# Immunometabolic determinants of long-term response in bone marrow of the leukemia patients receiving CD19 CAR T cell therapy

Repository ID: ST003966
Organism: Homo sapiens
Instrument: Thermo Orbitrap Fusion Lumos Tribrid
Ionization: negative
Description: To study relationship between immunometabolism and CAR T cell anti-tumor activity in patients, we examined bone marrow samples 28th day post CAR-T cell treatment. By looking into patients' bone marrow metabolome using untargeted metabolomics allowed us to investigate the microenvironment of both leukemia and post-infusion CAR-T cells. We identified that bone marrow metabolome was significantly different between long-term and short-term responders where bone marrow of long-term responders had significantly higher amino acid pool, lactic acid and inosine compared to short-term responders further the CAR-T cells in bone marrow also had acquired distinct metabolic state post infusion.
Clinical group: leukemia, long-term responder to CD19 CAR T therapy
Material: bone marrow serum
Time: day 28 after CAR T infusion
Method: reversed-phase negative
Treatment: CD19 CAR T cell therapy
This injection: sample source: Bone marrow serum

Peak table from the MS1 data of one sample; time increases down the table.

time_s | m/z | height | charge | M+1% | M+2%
549 | 195.139 | 7.9e5 | - | - | -
549 | 377.023 | 5.9e5 | - | - | -
549 | 555.009 | 2.3e5 | - | - | -
549 | 216.989 | 4.9e5 | - | - | -
549 | 320.979 | 2.5e5 | - | - | -
550 | 375.007 | 1.1e6 | - | - | -
551 | 355.001 | 1.3e6 | - | - | -
551 | 321.147 | 4.5e5 | - | - | -
551 | 397.169 | 4.5e5 | - | - | -
551 | 205.009 | 2.7e5 | - | - | -
551 | 458.990 | 2.5e5 | - | - | -
551 | 143.071 | 2.4e5 | - | - | -
552 | 471.047 | 3.4e5 | - | - | -
552 | 341.233 | 5.6e5 | - | - | -
553 | 621.329 | 1.3e6 | 1 | 40 | -
553 | 584.357 | 4.4e5 | - | - | -
553 | 378.983 | 3.6e5 | - | - | -
553 | 492.993 | 2.3e5 | - | - | -
553 | 388.986 | 5.8e5 | - | - | -
553 | 248.996 | 5.7e5 | - | - | -
553 | 383.032 | 4.5e5 | - | - | -
553 | 258.981 | 3.1e5 | - | - | -
554 | 535.041 | 3.3e5 | - | - | -
554 | 508.341 | 3.1e5 | - | - | -
554 | 435.046 | 2.4e5 | - | - | -
555 | 271.191 | 1.1e6 | - | - | -
555 | 409.012 | 7.7e5 | - | - | -
555 | 369.016 | 6.2e5 | - | - | -
555 | 389.023 | 5.6e5 | - | - | -
555 | 263.012 | 4.5e5 | - | - | -
555 | 571.023 | 2.8e5 | - | - | -
555 | 587.036 | 2.5e5 | - | - | -
555 | 190.993 | 2.4e5 | - | - | -
555 | 285.207 | 1.0e6 | - | - | -
555 | 283.191 | 9.2e5 | - | - | -
555 | 421.030 | 5.5e5 | - | - | -
555 | 294.982 | 4.9e5 | - | - | -
555 | 321.174 | 4.6e5 | - | - | -
555 | 152.997 | 3.7e5 | - | - | -
555 | 505.050 | 2.8e5 | - | - | -
